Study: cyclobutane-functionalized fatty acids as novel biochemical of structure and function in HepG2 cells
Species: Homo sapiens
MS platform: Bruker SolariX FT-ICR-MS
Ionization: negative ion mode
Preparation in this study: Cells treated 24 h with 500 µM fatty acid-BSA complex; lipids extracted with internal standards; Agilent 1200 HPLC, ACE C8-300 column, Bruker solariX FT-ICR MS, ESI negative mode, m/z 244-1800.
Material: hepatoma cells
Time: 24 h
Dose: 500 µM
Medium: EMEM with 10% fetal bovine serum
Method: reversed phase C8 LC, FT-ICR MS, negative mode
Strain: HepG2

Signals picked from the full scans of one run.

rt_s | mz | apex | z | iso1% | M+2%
1599 | 1042.741 | 1.6e5 | - | - | -
1599 | 1446.036 | 1.5e5 | - | - | -
1600 | 780.373 | 5.1e5 | 1 | 36 | -
1600 | 844.629 | 4.8e5 | 1 | 51 | -
1600 | 856.583 | 2.6e5 | - | - | -
1600 | 1513.028 | 1.6e5 | - | - | -
1602 | 790.532 | 1.9e5 | - | - | -
1603 | 1016.691 | 3.2e5 | 1 | 70 | -
1603 | 781.539 | 1.7e5 | - | - | -
1604 | 748.551 | 8.1e5 | - | - | -
1604 | 962.744 | 2.8e5 | - | - | -
1604 | 1041.739 | 2.6e5 | - | - | -
1604 | 857.587 | 1.7e5 | - | - | -
1605 | 990.678 | 6.4e5 | 1 | 68 | -
1605 | 1007.780 | 4.3e5 | 1 | 77 | -
1605 | 637.576 | 2.7e5 | - | - | -
1606 | 997.717 | 6.8e5 | - | - | -
1606 | 1085.718 | 2.3e5 | - | - | -
1608 | 1005.765 | 2.6e5 | - | - | -
1608 | 1059.704 | 4.9e5 | 1 | 72 | 63
1608 | 828.635 | 4.4e5 | - | - | -
1608 | 1033.794 | 2.1e5 | - | - | -
1609 | 963.757 | 4.5e5 | 1 | 78 | -
1609 | 814.539 | 2.8e5 | - | - | -
1609 | 854.649 | 2.4e5 | - | - | -
1610 | 961.741 | 4.3e5 | - | - | -
1610 | 751.529 | 1.8e5 | - | - | -
1610 | 1001.724 | 1.6e5 | 1 | 77 | -
1610 | 1086.721 | 1.5e5 | 1 | 93 | -
1611 | 678.590 | 1.9e5 | - | - | -
1611 | 1088.719 | 1.7e5 | - | - | -
1612 | 1020.686 | 5.6e5 | 1 | 65 | -
1612 | 1006.767 | 2.3e5 | - | - | -
1612 | 829.638 | 2.0e5 | - | - | -
1612 | 652.576 | 1.8e5 | - | - | -
1612 | 1034.796 | 1.6e5 | - | - | -
1613 | 750.526 | 2.8e5 | - | - | -
1613 | 965.764 | 1.5e5 | - | - | -
1614 | 1051.730 | 2.6e5 | 1 | 59 | -
1616 | 1023.729 | 1.4e6 | 1 | 67 | 33
